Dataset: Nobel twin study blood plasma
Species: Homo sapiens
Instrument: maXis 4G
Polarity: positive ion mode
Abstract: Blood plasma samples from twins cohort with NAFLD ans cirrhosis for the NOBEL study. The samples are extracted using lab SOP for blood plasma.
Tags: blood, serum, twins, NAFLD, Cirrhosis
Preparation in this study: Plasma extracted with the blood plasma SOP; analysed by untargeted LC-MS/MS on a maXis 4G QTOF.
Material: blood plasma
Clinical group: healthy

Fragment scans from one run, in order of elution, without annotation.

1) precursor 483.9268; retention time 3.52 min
86.097; 62 / 110.076; 23 / 132.102; 100 / 133.090; 14 / 136.091; 17 / 143.088; 13 / 159.081; 36 / 198.122; 14 / 215.145; 17 / 323.184; 40 / 360.225; 42 / 395.235; 17 / 428.144; 16 / 457.931; 15 / 467.254; 14 / 480.747; 33 / 481.219; 23 / 481.263; 14

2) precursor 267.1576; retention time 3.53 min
81.072; 8 / 107.893; 8 / 113.062; 9 / 135.007; 11 / 149.019; 10 / 159.015; 9 / 163.114; 9 / 169.082; 11 / 174.152; 8 / 179.144; 9 / 188.070; 8 / 213.131; 12 / 223.011; 10 / 223.059; 10 / 231.030; 11 / 241.984; 8 / 251.075; 8 / 267.157; 100

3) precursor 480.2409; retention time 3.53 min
86.097; 12 / 151.077; 12 / 161.097; 17 / 173.097; 14 / 205.128; 25 / 208.125; 12 / 225.074; 14 / 239.116; 24 / 251.098; 13 / 286.151; 13 / 297.175; 12 / 303.093; 12 / 303.118; 14 / 305.195; 12 / 341.215; 16 / 359.227; 100 / 360.230; 23 / 396.202; 13

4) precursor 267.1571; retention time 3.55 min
83.086; 9 / 123.041; 6 / 125.979; 8 / 151.075; 6 / 164.041; 7 / 166.977; 9 / 172.007; 8 / 177.064; 6 / 178.922; 8 / 183.042; 10 / 192.029; 6 / 193.071; 5 / 195.956; 9 / 228.067; 10 / 245.044; 6 / 246.899; 7 / 249.137; 7 / 267.161; 100

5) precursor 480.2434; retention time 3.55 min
110.071; 14 / 132.101; 19 / 146.113; 14 / 147.120; 13 / 167.107; 18 / 204.078; 15 / 207.125; 18 / 287.093; 18 / 299.141; 14 / 331.080; 16 / 356.206; 14 / 359.217; 100 / 360.228; 40 / 372.999; 16 / 443.159; 15 / 444.147; 14 / 453.701; 17 / 460.677; 14

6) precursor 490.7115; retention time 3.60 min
86.100; 7 / 110.071; 6 / 111.077; 8 / 130.058; 5 / 131.016; 6 / 245.073; 4 / 285.062; 4 / 325.114; 5 / 326.115; 5 / 340.120; 5 / 350.162; 4 / 434.172; 8 / 435.171; 5 / 450.003; 4 / 468.218; 8 / 474.710; 4 / 488.250; 5 / 490.711; 100

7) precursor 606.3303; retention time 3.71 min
164.072; 70 / 173.138; 56 / 207.075; 64 / 228.095; 49 / 291.023; 56 / 310.140; 50 / 320.196; 53 / 358.659; 48 / 396.677; 63 / 407.258; 63 / 408.263; 100 / 427.696; 47 / 484.243; 82 / 504.835; 49 / 514.190; 53 / 517.145; 54 / 524.498; 51 / 604.290; 52

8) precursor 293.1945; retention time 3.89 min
84.082; 27 / 95.084; 31 / 153.061; 21 / 156.138; 68 / 171.070; 32 / 193.141; 24 / 194.086; 38 / 202.117; 26 / 211.130; 48 / 212.096; 41 / 220.129; 100 / 220.967; 20 / 230.109; 74 / 248.116; 69 / 262.052; 19 / 266.183; 44 / 283.017; 20 / 293.194; 88

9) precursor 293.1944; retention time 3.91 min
110.975; 9 / 138.125; 11 / 156.141; 36 / 157.053; 9 / 180.133; 9 / 194.087; 12 / 202.122; 21 / 211.130; 100 / 212.097; 90 / 219.126; 11 / 220.136; 90 / 221.133; 9 / 230.106; 51 / 248.120; 34 / 257.116; 32 / 275.184; 16 / 280.189; 29 / 291.129; 9

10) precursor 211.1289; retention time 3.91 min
89.907; 4 / 104.979; 5 / 105.035; 30 / 115.050; 5 / 123.078; 4 / 125.986; 5 / 135.115; 4 / 149.061; 100 / 150.062; 13 / 151.037; 5 / 152.976; 3 / 156.138; 6 / 167.150; 4 / 192.073; 4 / 193.124; 3 / 194.085; 5 / 207.127; 3 / 211.129; 22

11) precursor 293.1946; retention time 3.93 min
156.141; 19 / 157.141; 14 / 175.064; 11 / 189.078; 15 / 194.087; 19 / 202.129; 29 / 207.136; 16 / 211.124; 33 / 212.096; 100 / 220.133; 53 / 230.078; 11 / 230.108; 57 / 231.107; 21 / 248.119; 32 / 257.122; 21 / 267.061; 12 / 275.197; 18 / 280.192; 29

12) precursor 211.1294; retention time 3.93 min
81.914; 4 / 105.034; 27 / 109.105; 5 / 117.089; 6 / 125.986; 4 / 138.127; 5 / 143.998; 4 / 147.040; 4 / 149.060; 100 / 150.063; 12 / 151.948; 5 / 156.141; 5 / 168.082; 4 / 178.075; 4 / 186.137; 4 / 189.081; 5 / 207.093; 4 / 211.130; 56

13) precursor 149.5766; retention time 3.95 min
97.997; 34 / 105.033; 100 / 105.073; 38 / 106.037; 46 / 109.980; 43 / 110.013; 51 / 117.006; 43 / 120.030; 40 / 121.101; 44 / 123.121; 18 / 129.049; 52 / 131.928; 34 / 133.006; 40 / 135.068; 46 / 136.070; 29 / 137.058; 29 / 145.076; 77 / 147.073; 29

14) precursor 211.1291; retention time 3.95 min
80.992; 7 / 95.050; 5 / 105.035; 36 / 109.099; 4 / 119.083; 4 / 126.998; 5 / 130.965; 4 / 138.999; 6 / 149.061; 100 / 150.064; 14 / 151.061; 4 / 156.141; 5 / 164.970; 6 / 170.964; 5 / 179.988; 6 / 188.031; 6 / 193.127; 5 / 194.077; 5

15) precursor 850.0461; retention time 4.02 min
115.085; 10 / 155.987; 14 / 241.107; 11 / 245.936; 9 / 302.134; 9 / 304.887; 11 / 425.174; 10 / 431.950; 16 / 567.383; 8 / 675.973; 16 / 689.659; 10 / 722.785; 10 / 732.817; 10 / 803.702; 11 / 807.938; 11 / 808.003; 100 / 808.995; 11 / 834.418; 9

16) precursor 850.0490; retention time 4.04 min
167.939; 7 / 223.090; 8 / 227.059; 8 / 228.903; 9 / 236.966; 8 / 245.936; 13 / 308.035; 8 / 323.061; 8 / 354.245; 8 / 359.945; 8 / 368.078; 9 / 399.125; 10 / 695.989; 10 / 769.067; 8 / 794.924; 8 / 808.005; 100 / 808.999; 21 / 850.037; 26

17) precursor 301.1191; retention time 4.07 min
122.061; 20 / 177.056; 5 / 180.102; 59 / 181.105; 16 / 184.112; 4 / 197.076; 6 / 227.083; 7 / 227.119; 12 / 240.100; 7 / 241.096; 8 / 255.115; 100 / 256.120; 28 / 257.132; 5 / 268.084; 6 / 283.109; 12 / 284.116; 7 / 299.140; 6 / 301.117; 54

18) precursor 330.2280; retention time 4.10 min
127.112; 14 / 155.075; 14 / 198.081; 21 / 201.999; 10 / 211.089; 11 / 212.107; 12 / 213.103; 26 / 226.078; 19 / 229.105; 12 / 232.121; 13 / 240.091; 29 / 241.097; 100 / 255.115; 46 / 256.116; 9 / 283.108; 48 / 301.120; 34 / 311.133; 10 / 330.232; 87

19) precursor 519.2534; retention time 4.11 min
76.022; 5 / 107.086; 4 / 119.088; 4 / 144.012; 4 / 157.101; 4 / 162.025; 12 / 169.103; 9 / 175.112; 5 / 179.049; 81 / 180.055; 5 / 181.045; 8 / 187.112; 9 / 205.124; 4 / 341.211; 100 / 342.216; 28 / 498.491; 8 / 507.494; 4 / 519.247; 4

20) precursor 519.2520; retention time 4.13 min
76.024; 6 / 116.017; 3 / 135.118; 3 / 144.014; 3 / 147.079; 2 / 162.023; 9 / 169.102; 5 / 179.049; 72 / 180.050; 8 / 181.044; 5 / 187.116; 10 / 225.124; 3 / 303.135; 2 / 341.156; 4 / 341.213; 100 / 342.215; 26 / 501.214; 2 / 519.258; 3

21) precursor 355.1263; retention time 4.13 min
99.044; 4 / 100.055; 4 / 129.082; 7 / 161.024; 4 / 163.017; 4 / 199.101; 4 / 202.107; 4 / 216.121; 7 / 255.118; 6 / 296.939; 4 / 297.120; 4 / 309.141; 4 / 323.049; 4 / 323.102; 100 / 324.107; 20 / 337.246; 6 / 353.211; 5 / 355.125; 51

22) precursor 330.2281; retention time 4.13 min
109.101; 18 / 127.114; 8 / 169.083; 7 / 197.073; 15 / 198.080; 15 / 211.086; 8 / 212.094; 16 / 213.104; 14 / 226.076; 46 / 227.117; 11 / 229.099; 23 / 239.083; 8 / 240.090; 38 / 241.098; 100 / 255.113; 27 / 283.108; 92 / 301.121; 82 / 330.227; 36

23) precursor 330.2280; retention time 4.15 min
169.081; 6 / 182.087; 6 / 185.109; 10 / 194.088; 8 / 198.079; 30 / 211.088; 15 / 212.094; 16 / 213.103; 15 / 225.069; 9 / 226.073; 32 / 227.116; 6 / 229.101; 26 / 240.090; 26 / 241.099; 82 / 255.112; 23 / 283.110; 100 / 301.120; 69 / 330.232; 28

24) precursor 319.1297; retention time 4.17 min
136.076; 36 / 138.056; 36 / 166.051; 22 / 188.072; 52 / 199.089; 22 / 200.110; 25 / 212.135; 27 / 214.089; 78 / 227.119; 44 / 228.100; 24 / 256.097; 96 / 257.101; 33 / 274.107; 27 / 284.090; 27 / 299.141; 92 / 300.144; 26 / 302.100; 100 / 303.100; 30

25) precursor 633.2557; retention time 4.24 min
78.049; 14 / 150.057; 10 / 191.163; 11 / 197.080; 11 / 227.122; 11 / 231.104; 11 / 255.113; 56 / 279.140; 11 / 299.132; 16 / 301.116; 100 / 302.114; 15 / 303.123; 17 / 349.037; 11 / 357.987; 13 / 415.062; 10 / 420.453; 12 / 573.237; 12 / 601.009; 11

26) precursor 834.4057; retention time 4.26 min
165.948; 22 / 179.116; 22 / 215.184; 21 / 227.116; 23 / 270.112; 21 / 287.124; 29 / 299.135; 44 / 323.144; 64 / 324.152; 40 / 529.959; 21 / 540.260; 21 / 583.015; 22 / 718.441; 26 / 736.439; 37 / 754.448; 100 / 755.454; 27 / 756.452; 35 / 758.036; 21

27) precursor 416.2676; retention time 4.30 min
195.104; 3 / 195.136; 6 / 196.103; 4 / 211.123; 2 / 224.093; 3 / 225.101; 10 / 240.126; 6 / 254.121; 3 / 257.128; 3 / 271.148; 5 / 275.136; 5 / 283.116; 3 / 284.110; 4 / 293.136; 3 / 299.140; 100 / 300.143; 20 / 301.139; 2 / 416.268; 13

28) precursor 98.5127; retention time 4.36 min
87.006; 100 / 88.006; 20 / 88.024; 17 / 96.009; 61

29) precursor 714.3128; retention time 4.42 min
85.064; 7 / 148.005; 62 / 209.121; 7 / 215.143; 7 / 303.139; 7 / 398.302; 7 / 480.281; 8 / 482.288; 8 / 484.247; 8 / 502.259; 55 / 519.239; 8 / 520.267; 14 / 521.249; 8 / 538.276; 8 / 571.284; 15 / 696.300; 10 / 712.284; 9 / 714.310; 100

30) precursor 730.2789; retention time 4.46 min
236.106; 19 / 283.012; 19 / 285.850; 23 / 518.224; 66 / 536.237; 100 / 554.241; 57 / 555.269; 23 / 560.264; 22 / 565.569; 19 / 572.259; 97 / 572.307; 20 / 573.251; 43 / 590.275; 27 / 612.301; 20 / 642.760; 50 / 644.074; 21 / 657.009; 21 / 730.282; 72

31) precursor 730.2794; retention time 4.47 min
223.128; 16 / 339.267; 15 / 454.290; 18 / 496.186; 16 / 500.217; 34 / 518.214; 26 / 520.236; 20 / 536.238; 27 / 537.245; 27 / 552.219; 18 / 554.254; 54 / 555.258; 19 / 556.246; 29 / 572.253; 100 / 573.253; 35 / 590.276; 18 / 667.156; 18 / 730.280; 42

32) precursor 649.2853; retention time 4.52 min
135.120; 17 / 204.084; 14 / 240.123; 15 / 255.118; 13 / 299.138; 100 / 301.142; 22 / 404.190; 13 / 452.927; 13 / 504.227; 13 / 526.246; 17 / 527.259; 19 / 545.052; 17 / 574.262; 13 / 581.233; 22 / 599.254; 14 / 600.249; 13 / 647.217; 14 / 649.288; 29

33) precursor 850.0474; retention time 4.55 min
175.991; 7 / 212.913; 7 / 225.042; 6 / 234.964; 6 / 248.132; 6 / 330.891; 6 / 486.161; 11 / 563.962; 6 / 636.205; 6 / 675.980; 14 / 730.260; 6 / 764.027; 8 / 807.648; 7 / 807.998; 100 / 809.015; 15 / 810.013; 15 / 847.743; 7 / 850.049; 29

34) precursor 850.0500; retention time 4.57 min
204.092; 7 / 210.916; 7 / 227.926; 13 / 245.939; 16 / 320.806; 6 / 331.977; 7 / 391.154; 7 / 398.063; 6 / 399.113; 7 / 411.946; 9 / 436.011; 7 / 440.247; 7 / 563.976; 10 / 664.322; 9 / 716.233; 7 / 807.997; 100 / 809.016; 21 / 850.062; 9

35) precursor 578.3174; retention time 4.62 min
83.021; 11 / 120.083; 17 / 177.169; 10 / 211.156; 14 / 259.203; 13 / 325.200; 10 / 326.212; 12 / 334.182; 10 / 364.136; 12 / 405.229; 11 / 414.296; 10 / 464.289; 33 / 484.307; 12 / 560.302; 25 / 575.233; 13 / 576.285; 11 / 576.327; 10 / 578.320; 100

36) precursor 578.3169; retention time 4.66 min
85.027; 9 / 144.098; 6 / 149.131; 6 / 168.079; 6 / 195.173; 14 / 239.082; 6 / 244.969; 7 / 259.192; 15 / 295.218; 6 / 297.206; 7 / 325.203; 13 / 378.766; 7 / 387.111; 8 / 392.003; 6 / 407.186; 7 / 428.154; 6 / 537.261; 7 / 578.316; 100

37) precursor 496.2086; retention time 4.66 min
197.134; 12 / 225.097; 13 / 226.114; 13 / 243.113; 33 / 274.045; 13 / 285.122; 19 / 286.130; 14 / 299.133; 23 / 301.129; 25 / 303.134; 100 / 304.137; 16 / 357.134; 13 / 363.229; 18 / 464.279; 23 / 464.505; 13 / 478.197; 13 / 494.209; 14 / 496.206; 25

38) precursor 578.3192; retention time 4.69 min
85.029; 13 / 107.088; 6 / 131.051; 7 / 158.901; 7 / 190.943; 6 / 207.149; 8 / 223.092; 7 / 241.186; 9 / 258.164; 6 / 259.188; 10 / 385.087; 6 / 390.111; 6 / 394.670; 9 / 424.245; 8 / 460.681; 7 / 503.114; 6 / 560.335; 9 / 578.317; 100

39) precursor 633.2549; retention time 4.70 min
191.029; 24 / 213.103; 43 / 241.093; 29 / 243.156; 27 / 255.113; 100 / 256.118; 33 / 271.153; 24 / 288.147; 29 / 291.137; 26 / 299.151; 44 / 301.119; 72 / 315.132; 39 / 316.141; 24 / 333.104; 29 / 333.142; 61 / 334.148; 29 / 600.262; 32 / 633.247; 34

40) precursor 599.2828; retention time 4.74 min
148.013; 16 / 211.124; 16 / 225.105; 21 / 227.121; 12 / 239.114; 19 / 267.120; 23 / 281.129; 13 / 285.122; 25 / 286.136; 13 / 299.138; 100 / 316.161; 13 / 435.207; 18 / 464.279; 43 / 486.272; 33 / 490.212; 13 / 582.257; 36 / 583.253; 24 / 599.284; 86

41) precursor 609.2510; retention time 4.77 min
211.956; 8 / 377.216; 9 / 404.227; 7 / 408.260; 27 / 426.268; 13 / 452.249; 100 / 453.256; 41 / 470.258; 96 / 471.261; 24 / 488.269; 29 / 550.219; 54 / 551.220; 23 / 552.217; 8 / 568.227; 48 / 569.227; 16 / 570.221; 6 / 586.235; 20 / 587.234; 9

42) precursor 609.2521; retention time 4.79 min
161.131; 9 / 408.258; 22 / 414.296; 13 / 424.252; 17 / 426.267; 30 / 452.249; 100 / 453.254; 35 / 470.258; 91 / 471.259; 19 / 488.266; 10 / 550.213; 42 / 551.221; 22 / 552.214; 13 / 568.224; 84 / 569.231; 40 / 570.226; 12 / 586.234; 42 / 587.247; 12

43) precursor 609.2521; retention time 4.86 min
301.156; 21 / 408.267; 18 / 414.306; 18 / 444.278; 15 / 452.251; 100 / 453.253; 41 / 454.257; 14 / 470.258; 83 / 471.258; 25 / 488.261; 24 / 489.274; 13 / 550.218; 65 / 551.226; 13 / 568.225; 81 / 569.232; 30 / 586.242; 32 / 587.235; 13 / 606.355; 17

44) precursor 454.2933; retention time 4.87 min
76.040; 8 / 81.068; 7 / 109.099; 6 / 133.090; 7 / 181.102; 6 / 189.132; 6 / 190.032; 6 / 199.151; 6 / 213.163; 10 / 225.101; 6 / 276.188; 6 / 321.266; 19 / 328.975; 6 / 331.093; 7 / 370.752; 11 / 414.271; 17 / 414.301; 21 / 454.290; 100

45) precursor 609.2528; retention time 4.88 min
119.089; 20 / 211.147; 22 / 321.255; 27 / 414.300; 66 / 415.308; 19 / 424.252; 20 / 426.264; 14 / 432.310; 24 / 452.246; 100 / 453.249; 19 / 470.256; 66 / 471.259; 19 / 488.276; 27 / 550.211; 49 / 568.228; 42 / 569.253; 17 / 586.234; 32 / 587.230; 18

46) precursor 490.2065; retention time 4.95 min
99.047; 13 / 111.120; 15 / 112.079; 34 / 165.092; 18 / 169.066; 28 / 199.120; 26 / 229.088; 54 / 277.102; 15 / 280.245; 16 / 314.172; 100 / 340.269; 15 / 355.096; 15 / 380.132; 13 / 403.139; 22 / 412.996; 21 / 414.274; 15 / 415.312; 16 / 448.690; 13

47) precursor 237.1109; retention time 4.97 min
78.999; 10 / 103.076; 14 / 117.059; 11 / 145.085; 20 / 150.974; 8 / 151.039; 7 / 160.036; 9 / 179.104; 7 / 185.053; 8 / 201.128; 14 / 205.125; 10 / 208.112; 9 / 213.084; 8 / 218.101; 8 / 220.992; 9 / 221.117; 6 / 233.074; 7 / 237.110; 100

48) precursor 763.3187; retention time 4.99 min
227.114; 8 / 241.133; 11 / 285.120; 13 / 299.137; 13 / 344.176; 22 / 391.181; 9 / 404.196; 16 / 418.210; 15 / 445.205; 14 / 463.220; 8 / 475.177; 15 / 502.229; 8 / 638.236; 32 / 639.238; 27 / 640.248; 16 / 699.262; 8 / 761.302; 100 / 763.316; 67

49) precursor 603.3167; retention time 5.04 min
164.070; 9 / 180.103; 32 / 211.124; 8 / 285.123; 8 / 287.144; 8 / 299.141; 23 / 300.146; 6 / 301.156; 28 / 357.181; 100 / 358.184; 22 / 478.235; 12 / 479.238; 7 / 484.247; 7 / 486.270; 8 / 504.276; 6 / 600.255; 7 / 601.295; 10 / 603.318; 49

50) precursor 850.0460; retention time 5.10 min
129.102; 5 / 145.050; 5 / 228.906; 7 / 245.936; 6 / 253.099; 10 / 288.004; 6 / 323.108; 5 / 344.048; 5 / 359.940; 5 / 471.952; 5 / 600.255; 5 / 655.974; 7 / 675.969; 10 / 692.183; 8 / 750.542; 5 / 807.997; 100 / 809.004; 10 / 850.057; 18

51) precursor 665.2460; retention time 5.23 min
160.076; 12 / 187.089; 18 / 188.072; 59 / 189.075; 10 / 205.097; 16 / 232.095; 13 / 233.092; 33 / 269.094; 18 / 287.136; 11 / 291.099; 14 / 299.134; 12 / 315.102; 28 / 315.136; 100 / 316.104; 20 / 316.136; 30 / 333.111; 83 / 443.154; 10 / 444.145; 11

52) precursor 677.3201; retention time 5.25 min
145.098; 32 / 192.104; 100 / 240.726; 23 / 248.091; 29 / 253.139; 30 / 285.121; 24 / 317.184; 38 / 343.149; 39 / 357.182; 25 / 367.162; 23 / 387.148; 32 / 389.169; 58 / 393.144; 35 / 429.173; 35 / 464.287; 50 / 554.242; 24 / 660.168; 35 / 662.157; 29

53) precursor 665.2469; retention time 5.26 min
163.087; 7 / 187.088; 11 / 188.072; 21 / 204.084; 10 / 205.099; 13 / 232.093; 8 / 233.092; 45 / 234.098; 7 / 269.098; 8 / 269.129; 7 / 315.099; 63 / 315.136; 83 / 316.135; 16 / 333.108; 100 / 334.111; 18 / 461.155; 11 / 491.330; 7 / 529.202; 10

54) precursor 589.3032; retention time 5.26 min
299.142; 16 / 333.184; 38 / 343.162; 12 / 346.192; 55 / 347.192; 14 / 348.206; 28 / 356.267; 18 / 374.279; 11 / 392.198; 17 / 404.196; 10 / 405.198; 16 / 406.213; 24 / 421.234; 13 / 464.218; 87 / 465.221; 42 / 586.272; 16 / 587.286; 100 / 589.299; 59

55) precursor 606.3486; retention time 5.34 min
85.030; 14 / 123.122; 5 / 148.003; 5 / 173.072; 4 / 180.105; 7 / 223.207; 5 / 239.065; 4 / 269.213; 5 / 299.138; 10 / 301.152; 6 / 302.158; 5 / 341.158; 5 / 353.233; 11 / 428.338; 8 / 431.279; 13 / 487.270; 5 / 604.374; 8 / 606.350; 100

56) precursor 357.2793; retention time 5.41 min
95.087; 18 / 109.065; 15 / 115.073; 16 / 119.086; 15 / 131.084; 12 / 135.117; 16 / 153.055; 11 / 161.135; 24 / 165.091; 17 / 179.109; 17 / 189.131; 19 / 193.121; 13 / 201.164; 22 / 231.114; 16 / 240.090; 11 / 261.737; 13 / 323.220; 12 / 357.276; 100

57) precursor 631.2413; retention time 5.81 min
186.090; 7 / 211.122; 7 / 239.116; 7 / 242.101; 7 / 258.133; 7 / 299.096; 7 / 299.141; 17 / 313.157; 7 / 345.144; 100 / 346.152; 21 / 381.317; 25 / 382.325; 15 / 385.215; 8 / 399.329; 21 / 417.337; 14 / 575.369; 8 / 629.314; 10 / 631.235; 19

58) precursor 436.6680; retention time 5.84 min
84.048; 37 / 99.057; 25 / 127.051; 22 / 130.048; 32 / 145.062; 100 / 153.068; 25 / 192.982; 22 / 199.072; 34 / 211.069; 18 / 227.207; 21 / 299.142; 19 / 311.116; 19 / 327.092; 25 / 359.105; 29 / 372.148; 48 / 416.204; 36 / 417.201; 40 / 436.666; 58

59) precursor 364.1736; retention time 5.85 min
86.097; 9 / 103.030; 10 / 114.051; 8 / 119.081; 8 / 131.048; 13 / 163.138; 9 / 223.134; 8 / 232.120; 8 / 233.191; 7 / 244.972; 7 / 245.152; 9 / 263.948; 8 / 279.126; 8 / 283.130; 7 / 304.154; 11 / 331.140; 7 / 345.247; 13 / 364.171; 100

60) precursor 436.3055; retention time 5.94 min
107.085; 47 / 127.011; 52 / 151.150; 46 / 179.110; 59 / 183.119; 58 / 245.067; 45 / 247.100; 49 / 284.027; 46 / 284.801; 54 / 296.041; 45 / 299.136; 56 / 300.144; 76 / 321.976; 45 / 325.251; 49 / 385.311; 100 / 401.311; 65 / 418.198; 48 / 418.339; 48

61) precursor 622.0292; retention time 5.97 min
227.924; 3 / 246.921; 2 / 269.935; 2 / 287.950; 2 / 290.928; 2 / 299.143; 2 / 325.117; 15 / 326.123; 2 / 329.959; 2 / 331.952; 2 / 393.973; 2 / 444.366; 4 / 455.984; 2 / 477.983; 4 / 540.008; 7 / 558.020; 3 / 620.400; 9 / 622.030; 100

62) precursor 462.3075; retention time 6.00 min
141.019; 3 / 149.024; 2 / 161.133; 2 / 177.054; 3 / 184.168; 1 / 184.207; 1 / 198.188; 2 / 223.103; 3 / 226.253; 20 / 227.254; 3 / 244.266; 2 / 268.265; 59 / 269.270; 13 / 286.195; 2 / 286.276; 100 / 287.279; 23 / 444.298; 3 / 445.302; 2

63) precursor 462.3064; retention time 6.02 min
83.086; 2 / 112.126; 2 / 126.025; 4 / 156.173; 2 / 170.193; 2 / 198.188; 3 / 217.164; 2 / 226.254; 21 / 227.261; 4 / 268.265; 73 / 269.265; 15 / 286.275; 100 / 287.277; 15 / 288.282; 3 / 373.101; 2 / 444.294; 2 / 445.168; 2 / 446.259; 2

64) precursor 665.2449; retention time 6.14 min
129.104; 21 / 188.068; 45 / 188.091; 18 / 205.097; 24 / 233.094; 26 / 299.146; 31 / 313.147; 23 / 315.100; 57 / 315.136; 100 / 316.139; 42 / 333.110; 61 / 334.111; 18 / 485.207; 17 / 511.201; 27 / 529.209; 95 / 587.216; 35 / 663.267; 19 / 665.236; 18

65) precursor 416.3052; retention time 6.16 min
81.072; 16 / 85.064; 11 / 119.088; 12 / 121.100; 19 / 133.095; 9 / 140.154; 9 / 144.097; 10 / 169.106; 12 / 175.146; 13 / 228.183; 10 / 275.201; 11 / 299.135; 11 / 301.118; 10 / 323.275; 12 / 337.103; 12 / 343.093; 11 / 375.297; 12 / 416.304; 100

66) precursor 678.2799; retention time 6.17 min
225.100; 7 / 237.100; 9 / 297.124; 42 / 298.130; 13 / 299.137; 7 / 311.139; 14 / 315.136; 22 / 329.113; 7 / 339.135; 7 / 347.124; 25 / 473.158; 7 / 538.242; 7 / 565.243; 10 / 580.371; 7 / 583.256; 100 / 584.254; 21 / 585.257; 8 / 597.263; 16

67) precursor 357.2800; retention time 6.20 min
95.078; 8 / 99.046; 7 / 110.111; 6 / 119.087; 7 / 121.101; 11 / 133.104; 9 / 135.118; 6 / 147.118; 10 / 161.136; 11 / 163.146; 6 / 185.129; 6 / 201.164; 12 / 207.140; 8 / 215.180; 10 / 221.151; 9 / 247.169; 13 / 261.184; 10 / 357.280; 100

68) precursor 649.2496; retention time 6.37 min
165.090; 10 / 188.076; 9 / 205.098; 14 / 211.120; 8 / 227.118; 9 / 230.139; 8 / 239.115; 12 / 255.117; 11 / 257.131; 9 / 299.141; 100 / 300.136; 14 / 301.118; 8 / 315.094; 11 / 445.197; 21 / 646.424; 15 / 647.260; 17 / 647.429; 11 / 649.253; 39

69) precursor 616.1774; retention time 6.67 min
225.929; 5 / 267.942; 4 / 299.150; 4 / 313.152; 8 / 331.953; 4 / 456.208; 6 / 483.125; 5 / 484.131; 4 / 497.145; 10 / 498.145; 30 / 499.153; 13 / 500.168; 5 / 557.105; 5 / 557.164; 26 / 558.129; 5 / 558.166; 14 / 614.176; 6 / 616.180; 100

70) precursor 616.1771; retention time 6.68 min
243.939; 6 / 245.938; 6 / 267.940; 5 / 269.137; 4 / 299.140; 6 / 425.380; 4 / 482.118; 4 / 485.163; 4 / 497.142; 18 / 498.148; 22 / 499.155; 14 / 500.150; 5 / 557.168; 53 / 558.162; 11 / 559.168; 11 / 599.264; 5 / 614.183; 7 / 616.176; 100

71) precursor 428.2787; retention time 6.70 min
85.065; 9 / 133.060; 10 / 149.130; 11 / 151.111; 9 / 183.119; 16 / 191.246; 10 / 203.026; 12 / 226.165; 12 / 230.041; 9 / 257.228; 10 / 279.065; 11 / 294.176; 11 / 353.248; 19 / 355.256; 12 / 406.980; 11 / 411.298; 13 / 426.238; 9 / 428.282; 100

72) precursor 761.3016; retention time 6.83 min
184.074; 8 / 210.120; 9 / 238.117; 6 / 240.123; 7 / 241.132; 29 / 242.140; 8 / 251.111; 7 / 252.131; 6 / 299.142; 41 / 300.150; 9 / 437.193; 17 / 475.175; 100 / 475.239; 6 / 476.177; 31 / 545.503; 6 / 607.923; 7 / 696.218; 6 / 717.028; 9

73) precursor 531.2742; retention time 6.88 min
81.034; 1 / 83.050; 2 / 91.055; 2 / 111.043; 4 / 118.086; 5 / 119.086; 100 / 120.089; 12 / 133.065; 15 / 134.070; 3 / 135.082; 3 / 217.126; 2 / 243.105; 2 / 263.127; 10 / 264.133; 3 / 307.113; 2 / 397.204; 5 / 411.179; 3 / 531.274; 13

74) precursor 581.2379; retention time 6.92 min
211.083; 21 / 213.100; 12 / 251.117; 11 / 252.125; 11 / 265.098; 10 / 285.124; 14 / 299.136; 11 / 420.145; 10 / 434.174; 15 / 437.190; 12 / 449.189; 25 / 493.173; 12 / 508.214; 44 / 509.222; 23 / 510.220; 17 / 511.233; 11 / 566.209; 11 / 581.238; 100
